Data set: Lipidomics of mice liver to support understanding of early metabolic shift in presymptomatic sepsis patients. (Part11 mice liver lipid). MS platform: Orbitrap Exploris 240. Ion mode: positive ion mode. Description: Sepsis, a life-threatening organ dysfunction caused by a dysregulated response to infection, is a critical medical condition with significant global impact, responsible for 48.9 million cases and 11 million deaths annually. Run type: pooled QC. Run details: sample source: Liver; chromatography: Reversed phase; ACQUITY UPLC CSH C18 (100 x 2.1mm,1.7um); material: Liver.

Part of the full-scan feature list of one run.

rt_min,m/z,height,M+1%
0.70,304.175,8.7e5,-
0.70,299.062,7.8e5,-
0.71,473.071,3.0e6,-
0.71,268.999,2.2e6,-
0.71,308.028,1.2e6,-
0.72,477.380,1.3e6,-
0.73,514.297,1.9e6,-
0.73,299.121,1.7e6,-
0.73,486.266,1.5e6,36
0.73,627.385,1.3e6,55
0.75,446.254,3.9e6,20
0.75,203.086,3.5e6,-
0.75,737.354,2.3e6,-
0.75,473.265,1.4e6,-
0.75,277.107,1.2e6,-
0.75,483.249,1.2e6,-
0.75,485.270,1.2e6,-
0.75,227.449,1.0e6,-
0.75,219.095,1.0e6,-
0.75,500.301,1.0e6,-
0.76,736.354,2.7e6,-
0.76,223.064,2.4e6,-
0.76,325.027,9.7e5,-
0.77,498.804,1.8e6,62
0.77,996.600,1.3e6,-
0.77,513.300,5.3e5,-
0.78,250.099,7.7e5,-
0.78,385.201,3.8e5,-
0.79,356.070,3.5e5,-
0.81,219.187,8.6e5,14
0.82,455.785,3.9e5,62
0.82,910.563,3.6e5,51
0.82,390.219,3.0e5,-
0.83,355.070,8.1e5,-
0.83,436.149,4.9e5,31
0.83,273.185,4.5e5,22
0.87,245.111,1.5e6,15
0.87,470.290,1.4e6,32
0.87,397.201,5.0e5,-
0.87,414.228,4.9e5,-
0.87,414.373,2.9e5,-
0.88,297.082,4.1e6,-
0.88,299.062,2.8e6,21
0.88,225.043,1.9e6,-
0.88,224.062,1.5e6,8
0.88,225.060,1.2e6,-
0.88,337.075,1.0e6,21
0.88,281.051,8.8e5,-
0.88,298.082,8.5e5,-
0.88,640.393,7.5e5,82
0.88,315.093,6.1e5,29
0.88,299.078,5.4e5,13
0.88,248.059,4.1e5,-
0.88,227.022,4.0e5,-
0.88,353.049,3.8e5,34
0.88,332.120,3.5e5,24
0.88,566.324,3.1e5,24
0.89,506.267,1.2e6,28
0.89,433.178,9.4e5,25
0.89,542.324,7.9e5,27
0.89,266.150,7.9e5,14
0.89,567.364,6.2e5,31
0.89,704.515,4.0e5,28
0.89,478.236,3.9e5,-
0.89,450.204,3.0e5,-
0.90,210.087,6.1e5,-
0.91,616.463,5.4e5,32
0.91,660.489,3.5e5,39
0.93,572.437,5.0e5,32
0.93,428.389,3.0e5,36
0.94,518.324,1.3e6,29
0.94,528.411,4.9e5,32
0.96,484.384,5.2e5,29
0.98,440.358,5.3e5,-
0.99,590.321,5.5e5,40
0.99,718.531,3.8e5,48
0.99,447.100,3.6e5,41
0.99,429.089,3.3e5,32
0.99,762.557,2.8e5,42
1.00,510.168,7.0e5,35
1.00,442.295,4.4e5,-
1.01,224.128,9.2e5,-
1.01,850.542,6.9e5,52
1.01,674.505,4.8e5,42
1.01,425.775,3.0e5,55
1.02,630.479,5.7e5,34
1.03,430.404,1.1e6,-
1.03,385.274,3.1e5,-
1.04,586.453,5.8e5,-
1.04,781.981,3.8e5,81
1.04,355.284,3.8e5,-
1.05,494.324,2.3e6,36
1.05,275.201,8.0e5,-
1.06,283.047,1.6e6,-
1.06,203.086,1.1e6,-
1.06,283.030,1.0e6,-
1.06,478.177,7.6e5,38
1.06,209.012,7.1e5,-
1.06,438.165,5.7e5,-
1.06,446.400,4.4e5,-
1.06,628.195,4.0e5,-
1.06,413.073,3.1e5,-
1.07,248.059,3.7e6,-
1.07,227.022,3.2e6,-
1.07,282.050,2.8e6,-
1.07,406.138,2.0e6,33
1.07,570.356,1.8e6,36
1.07,207.032,1.7e6,-
1.07,448.185,1.5e6,-
1.07,226.042,1.3e6,-
1.07,322.077,1.1e6,33
1.07,227.040,1.0e6,-
1.07,341.109,9.6e5,-
1.07,250.038,8.2e5,-
1.07,393.107,8.2e5,-
1.07,542.426,7.7e5,32
1.07,449.186,7.5e5,-
1.07,542.322,6.4e5,-
1.07,229.002,6.2e5,-
1.07,249.058,5.2e5,-
1.07,375.095,5.2e5,-
1.07,228.021,4.7e5,-
1.07,449.346,4.4e5,-
1.07,267.036,3.8e5,-
1.07,303.056,3.1e5,-
1.07,227.451,3.0e5,-
1.07,229.019,2.9e5,-
1.07,209.030,2.9e5,-
1.08,498.400,8.8e5,-
1.08,420.154,7.1e5,29
1.08,448.342,7.0e5,-
1.08,549.045,5.7e5,-
1.08,396.332,4.7e5,-
1.10,454.374,6.4e5,-
1.10,301.216,6.0e5,-
1.10,452.277,3.0e5,-
1.11,335.279,3.7e5,-
1.12,478.293,3.0e6,30
1.12,424.342,1.5e6,30
1.13,410.348,4.7e5,-
1.14,510.168,3.6e5,-
1.15,482.324,4.5e5,24
1.16,400.415,8.3e5,29
1.16,431.068,5.4e5,36
1.17,406.121,5.6e5,24
1.23,282.279,1.5e6,20
1.23,300.290,9.9e5,22
1.23,584.187,5.1e5,50
1.23,521.118,4.9e5,46
1.27,284.331,7.0e5,20
1.27,414.321,3.0e5,29
1.28,330.337,4.5e5,25
1.29,572.371,4.0e5,33
1.31,370.295,4.9e5,26
1.31,293.248,4.0e5,20
1.32,400.342,5.5e5,24
1.33,309.242,8.1e5,20
1.33,354.300,3.4e5,-
1.34,518.322,9.9e5,30
1.34,634.291,9.0e5,38
1.34,580.292,6.0e5,27
1.34,596.264,5.8e5,24
1.34,442.368,5.5e5,-
1.34,510.168,4.8e5,39
1.34,482.137,4.2e5,52
1.34,447.099,3.6e5,46
1.34,317.247,3.3e5,-
1.34,478.330,3.0e5,49
1.34,606.296,3.0e5,-
1.35,302.305,4.3e5,-
1.35,360.363,3.0e5,28
1.36,300.145,3.5e5,-
1.37,449.079,2.6e6,42
1.37,494.137,2.4e6,40
1.37,431.068,1.7e6,37
1.38,426.358,1.2e6,-
1.40,250.056,5.6e5,-
1.41,203.086,4.3e6,-
1.41,523.359,3.8e6,-
1.41,462.147,3.1e6,-
1.41,494.173,2.7e6,49
1.41,322.078,2.6e6,-
1.41,226.042,2.5e6,-
1.41,341.108,2.2e6,-
1.41,283.030,1.9e6,-
1.41,229.001,1.9e6,-
1.41,227.040,1.8e6,-
1.41,250.038,1.7e6,-
1.41,285.009,1.5e6,-
1.41,241.074,1.5e6,-
1.41,227.451,1.4e6,-
1.41,359.028,1.2e6,-
1.41,249.058,1.2e6,-
1.41,267.000,1.1e6,-
1.42,207.033,4.3e6,-
1.42,604.363,3.4e6,57
1.42,375.095,2.8e6,37
1.42,531.274,2.1e6,-
1.42,506.173,1.6e6,-
1.42,209.011,8.4e5,-
